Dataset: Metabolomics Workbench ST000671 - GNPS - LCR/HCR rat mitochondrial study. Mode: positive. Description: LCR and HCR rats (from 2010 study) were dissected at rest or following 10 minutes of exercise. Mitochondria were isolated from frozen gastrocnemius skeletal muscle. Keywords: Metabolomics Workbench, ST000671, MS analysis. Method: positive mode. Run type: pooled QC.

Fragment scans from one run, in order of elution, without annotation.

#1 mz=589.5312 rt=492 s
"59.0615","21.49"; "589.5283","100.00"

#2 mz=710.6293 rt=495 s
"83.0873","2.66"; "100.1130","15.84"; "369.3454","11.24"; "710.6269","100.00"

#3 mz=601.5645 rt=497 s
"133.0793","0.76"; "415.2502","6.94"; "415.2613","2.91"; "416.2532","1.35"; "416.2642","6.50"; "462.4306","2.84"; "510.4517","1.49"; "528.4769","21.73"; "601.5665","100.00"

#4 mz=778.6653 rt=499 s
"100.1146","2.58"; "184.0738","4.00"; "221.0422","2.19"; "369.3520","2.83"; "473.3228","11.22"; "479.3726","3.23"; "505.3929","14.90"; "595.4763","7.19"; "654.5927","7.54"; "718.5006","1.97"; "743.6226","32.15"; "778.6703","100.00"

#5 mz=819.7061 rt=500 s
"184.0743","24.19"; "185.0773","9.28"; "186.0752","9.40"; "187.0823","3.49"; "429.2291","1.06"; "429.2481","2.11"; "760.5286","1.41"; "815.7035","1.46"; "819.7156","100.00"

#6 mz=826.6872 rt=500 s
"184.0728","68.20"; "654.6108","21.67"; "767.5295","12.51"; "767.5745","18.77"; "778.6025","15.76"; "778.6159","17.33"; "815.7089","100.00"; "816.6995","9.68"; "816.7257","6.45"

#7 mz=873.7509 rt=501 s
"184.0733","17.37"; "786.6038","12.20"; "815.7017","100.00"; "873.7582","23.25"

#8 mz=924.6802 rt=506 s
"146.9807","1.31"; "533.4470","1.00"; "534.5143","1.50"; "534.5418","2.17"; "599.5078","1.59"; "645.5926","2.20"; "656.6411","1.66"; "741.6201","10.91"; "839.6782","6.27"; "865.5551","7.22"; "865.5842","1.27"; "865.6055","7.54"; "865.6368","2.76"; "907.7075","3.26"; "924.6800","100.00"

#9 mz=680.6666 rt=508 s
"59.0617","8.27"; "263.2460","3.82"; "265.2513","2.30"; "381.2992","24.10"; "383.3184","25.34"; "407.3229","10.45"; "409.3368","10.27"; "435.3642","3.93"; "437.3691","3.94"; "439.1977","5.92"; "463.3777","11.87"; "495.2515","17.88"; "495.2870","2.10"; "519.4523","4.83"; "551.3179","11.05"; "551.3348","3.24"; "575.5156","8.47"; "603.5288","2.31"; "607.3841","5.80"; "607.4003","3.48"; "663.4536","49.71"; "680.6655","100.00"

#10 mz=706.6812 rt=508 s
"59.0656","8.54"; "336.2250","4.02"; "605.5944","5.39"; "706.6844","100.00"

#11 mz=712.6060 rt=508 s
"339.2808","5.31"; "369.3459","74.76"; "677.5710","67.53"; "712.6100","100.00"

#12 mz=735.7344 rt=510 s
"59.0653","6.99"; "88.1108","28.04"; "184.0723","25.22"; "282.2823","5.73"; "339.2897","4.19"; "370.3579","2.19"; "612.5897","8.44"; "618.5934","25.45"; "630.6130","45.67"; "630.6369","8.56"; "636.6192","5.73"; "648.6280","21.51"; "718.4990","6.09"; "735.7389","100.00"
